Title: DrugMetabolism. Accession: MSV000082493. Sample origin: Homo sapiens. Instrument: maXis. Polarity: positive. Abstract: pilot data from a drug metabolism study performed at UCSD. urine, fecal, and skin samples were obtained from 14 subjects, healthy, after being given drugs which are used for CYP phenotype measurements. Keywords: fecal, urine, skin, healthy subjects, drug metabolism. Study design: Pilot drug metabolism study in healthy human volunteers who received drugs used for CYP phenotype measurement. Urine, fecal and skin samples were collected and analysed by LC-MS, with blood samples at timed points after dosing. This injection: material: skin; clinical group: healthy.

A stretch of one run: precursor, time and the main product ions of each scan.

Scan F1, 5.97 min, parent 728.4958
tall (> 20 %): 728.497 | medium (5–20 %): 726.014,725.510,337.105 | short (≤ 5 %): 726.990,726.526,724.968,447.293,273.184,233.171

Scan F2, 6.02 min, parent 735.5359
tall (> 20 %): 733.543,337.109,262.195,251.181,233.176,204.148,175.132,117.087,108.082,87.040

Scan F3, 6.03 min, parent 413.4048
tall (> 20 %): 411.362,395.369,159.115 | medium (5–20 %): 396.371,213.162,201.161,199.144,173.131,161.130,145.098

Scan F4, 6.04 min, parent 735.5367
tall (> 20 %): 291.217,262.196,233.173,204.153,195.150,175.132,137.104,117.089,115.072,108.083

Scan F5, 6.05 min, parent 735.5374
tall (> 20 %): 291.217,262.194,233.175,204.153,195.150,175.132,166.127,137.105,117.088,108.083

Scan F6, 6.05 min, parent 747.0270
tall (> 20 %): 679.459,621.420,505.333,389.252,273.187,244.165,215.146,186.123,185.114,117.087

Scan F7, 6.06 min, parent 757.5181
tall (> 20 %): 757.518 | medium (5–20 %): 755.544 | short (≤ 5 %): 755.092,755.037,337.109,233.179,186.121,175.131,117.090,115.071

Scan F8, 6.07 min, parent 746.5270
tall (> 20 %): 621.415,505.337,447.296,302.209,273.187,244.167,215.146,186.123,175.130,117.087

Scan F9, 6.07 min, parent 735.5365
tall (> 20 %): 291.217,262.198,233.174,204.153,175.133,166.127,137.105,117.087,108.081,99.077

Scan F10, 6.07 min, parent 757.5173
tall (> 20 %): 757.517 | short (≤ 5 %): 756.011,755.599,755.517,755.036,337.103,273.184,244.169,233.177,115.071

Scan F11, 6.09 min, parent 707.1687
tall (> 20 %): 707.168,705.387,365.138 | medium (5–20 %): 705.477,704.481,425.311,372.104,366.148,355.066,101.056

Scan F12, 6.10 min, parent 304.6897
tall (> 20 %): 285.211,272.173,269.150,189.093,187.110,171.976,139.985 | medium (5–20 %): 294.682,225.158,133.973

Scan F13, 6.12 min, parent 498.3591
tall (> 20 %): 495.572,495.412,475.349,468.339,467.839,467.339,466.841,466.336 | medium (5–20 %): 496.570,429.368

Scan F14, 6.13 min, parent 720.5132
tall (> 20 %): 717.493,233.171,175.133,137.102,117.088,115.072,108.084,87.040 | medium (5–20 %): 349.256,195.148

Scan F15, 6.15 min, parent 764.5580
tall (> 20 %): 761.564,337.105,291.217,233.175,195.152,175.130,137.104,117.088,101.093,99.076

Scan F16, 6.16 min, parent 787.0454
tall (> 20 %): 787.040,785.532,784.195,783.870,783.586,783.539,471.308,366.134,365.139,337.107

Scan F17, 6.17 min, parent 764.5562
tall (> 20 %): 291.217,262.197,233.174,175.132,166.126,137.105,117.089,115.073,108.083,99.078

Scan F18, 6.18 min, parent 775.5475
tall (> 20 %): 563.372,505.337,447.292,389.256,302.207,244.166,215.146,186.123,175.126,117.088

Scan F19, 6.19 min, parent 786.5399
tall (> 20 %): 786.538 | medium (5–20 %): 784.530,784.208,784.050,783.869,783.597,783.534,365.136 | short (≤ 5 %): 337.107,186.121

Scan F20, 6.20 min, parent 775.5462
tall (> 20 %): 679.460,563.374,447.291,389.251,273.186,244.164,233.175,215.146,186.125,117.088

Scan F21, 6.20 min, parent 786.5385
tall (> 20 %): 786.537 | medium (5–20 %): 784.201,783.540,365.140 | short (≤ 5 %): 784.562,784.066,783.886,366.141,244.167,215.135

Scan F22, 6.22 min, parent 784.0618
tall (> 20 %): 784.069,781.601,776.038,447.292,366.141,365.134,337.103,273.188,175.131,117.090

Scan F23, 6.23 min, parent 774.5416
tall (> 20 %): 505.333,447.291,302.206,273.187,244.167,233.176,215.145,186.124,157.100,117.089

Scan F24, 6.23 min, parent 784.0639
tall (> 20 %): 781.613,737.514,679.458,563.376,366.137,365.135,291.199,273.188,233.173,186.125

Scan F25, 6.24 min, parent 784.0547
tall (> 20 %): 784.055,781.610,505.330,365.137,244.167,233.175,215.145,186.122,137.106,115.072

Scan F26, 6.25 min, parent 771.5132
tall (> 20 %): 771.518,769.674,505.345,302.205,273.187,244.167,215.144,186.122,175.131,117.089

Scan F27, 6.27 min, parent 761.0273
tall (> 20 %): 262.194,233.173,204.154,175.132,166.128,137.105,117.089,115.073,108.083,87.041

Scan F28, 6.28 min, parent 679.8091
tall (> 20 %): 366.141,365.137,337.105 | medium (5–20 %): 338.109

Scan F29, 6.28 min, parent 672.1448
tall (> 20 %): 505.342,425.381,253.845,233.178,195.148,175.130,137.104,117.088,108.083,101.092

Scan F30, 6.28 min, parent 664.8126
tall (> 20 %): 551.327,233.173,175.134,137.105,117.089,108.082 | medium (5–20 %): 607.388,493.361,176.137,99.077

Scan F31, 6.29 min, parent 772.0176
tall (> 20 %): 772.018,769.686,679.457,621.410,563.375,505.336,389.249,273.189,186.126,117.087

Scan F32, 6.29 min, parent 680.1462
tall (> 20 %): 366.141,365.137,337.105 | medium (5–20 %): 467.812,338.105 | short (≤ 5 %): 496.329,409.273,247.831

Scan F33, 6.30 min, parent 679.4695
tall (> 20 %): 366.140,365.137,337.109 | medium (5–20 %): 338.107,305.869 | short (≤ 5 %): 409.273

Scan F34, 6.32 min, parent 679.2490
tall (> 20 %): 365.136,337.104 | medium (5–20 %): 467.810,467.303,409.266,366.143,338.107 | short (≤ 5 %): 438.289,342.221,157.123

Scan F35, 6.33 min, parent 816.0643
tall (> 20 %): 816.063,814.556 | medium (5–20 %): 813.597,652.620,634.565,621.420 | short (≤ 5 %): 813.492,813.081,670.452,273.187

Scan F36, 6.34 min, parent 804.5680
tall (> 20 %): 679.463,505.333,447.293,389.250,302.208,244.166,233.175,215.145,186.123,117.089

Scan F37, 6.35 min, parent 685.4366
tall (> 20 %): 685.440 | medium (5–20 %): 682.510,681.531,381.222,344.907,331.256,227.127,117.092 | short (≤ 5 %): 366.137,337.110

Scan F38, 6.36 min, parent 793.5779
tall (> 20 %): 291.214,262.196,233.176,204.154,175.132,166.125,137.105,117.089,115.073,108.083

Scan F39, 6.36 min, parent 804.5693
tall (> 20 %): 621.416,563.377,447.298,302.205,273.189,244.167,215.143,186.123,175.130,117.090

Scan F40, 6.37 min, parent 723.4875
tall (> 20 %): 664.457,663.454,607.390,551.330,495.267 | medium (5–20 %): 685.435,665.459,608.395,552.331,439.204

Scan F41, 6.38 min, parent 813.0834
tall (> 20 %): 813.085,810.587,634.577,621.418,563.374,505.331,186.124,175.131,117.089,99.077

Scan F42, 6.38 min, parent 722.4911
tall (> 20 %): 664.457,663.454,607.392 | medium (5–20 %): 685.435,665.460,608.391,551.330,495.263,439.202 | short (≤ 5 %): 552.334

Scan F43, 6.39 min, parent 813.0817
tall (> 20 %): 813.082,756.486,621.423,619.391,447.291,302.215,273.182,244.160,186.125,175.132

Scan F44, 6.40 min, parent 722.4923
tall (> 20 %): 664.457,663.453,607.391 | medium (5–20 %): 685.437,665.462,608.395,552.336,551.330,495.267,439.205

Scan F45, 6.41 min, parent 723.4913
tall (> 20 %): 664.457,663.453,607.392,551.329 | medium (5–20 %): 685.435,665.460,608.394,552.333,495.267,439.203

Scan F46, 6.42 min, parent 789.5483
tall (> 20 %): 291.216,262.194,233.174,204.152,175.131,166.126,137.104,124.085,117.089,108.082

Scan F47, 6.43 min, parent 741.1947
tall (> 20 %): 504.112,503.108,430.094,429.096,415.032,359.031,355.070,344.976,299.063,239.095

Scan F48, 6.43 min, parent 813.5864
tall (> 20 %): 813.593,811.620,619.402,525.356,505.326,389.249,355.085,117.086,115.071,101.093

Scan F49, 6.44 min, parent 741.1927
tall (> 20 %): 504.102,503.109,430.095,429.090,415.037,359.026,355.071,300.062,299.062,239.096

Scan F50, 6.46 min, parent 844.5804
tall (> 20 %): 844.582,841.610 | medium (5–20 %): 842.621,842.275,840.549,778.377,621.431,506.342,291.214,233.170

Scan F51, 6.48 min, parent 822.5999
tall (> 20 %): 291.214,262.193,233.176,175.132,166.128,159.136,137.104,117.089,115.074,101.088

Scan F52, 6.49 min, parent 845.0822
tall (> 20 %): 845.083,843.564 | medium (5–20 %): 843.124,842.102,307.260,175.132,117.090 | short (≤ 5 %): 505.352,390.245,253.203

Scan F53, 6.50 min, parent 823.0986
tall (> 20 %): 291.217,262.200,233.176,204.153,175.131,166.127,117.088,115.072,108.084,101.093

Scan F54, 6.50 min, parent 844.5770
tall (> 20 %): 844.579 | short (≤ 5 %): 843.076,842.605,842.097,841.596,679.454,365.156,273.185,175.134,117.088

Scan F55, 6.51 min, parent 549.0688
tall (> 20 %): 547.436,337.105,299.350,291.221,211.994,137.105,117.089,115.074,108.082 | medium (5–20 %): 546.487

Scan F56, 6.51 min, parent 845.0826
tall (> 20 %): 845.080,843.571 | medium (5–20 %): 842.606,842.102 | short (≤ 5 %): 843.110,841.096,500.345,365.136,175.128,157.119

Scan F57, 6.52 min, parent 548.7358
tall (> 20 %): 233.176,175.133,174.127,166.124,137.106,117.087,115.076,108.083,99.078,87.037

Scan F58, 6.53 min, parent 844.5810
tall (> 20 %): 844.579 | medium (5–20 %): 842.604,842.104 | short (≤ 5 %): 841.903,841.572,795.554,737.499,244.166,186.123,175.133

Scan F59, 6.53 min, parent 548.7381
tall (> 20 %): 233.177,195.147,175.132,166.125,137.101,117.087,108.082,101.093,87.040 | medium (5–20 %): 99.077

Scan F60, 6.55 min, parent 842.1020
tall (> 20 %): 842.100,839.708,839.655,679.460,563.372,505.330,233.179,175.133,157.121,117.088
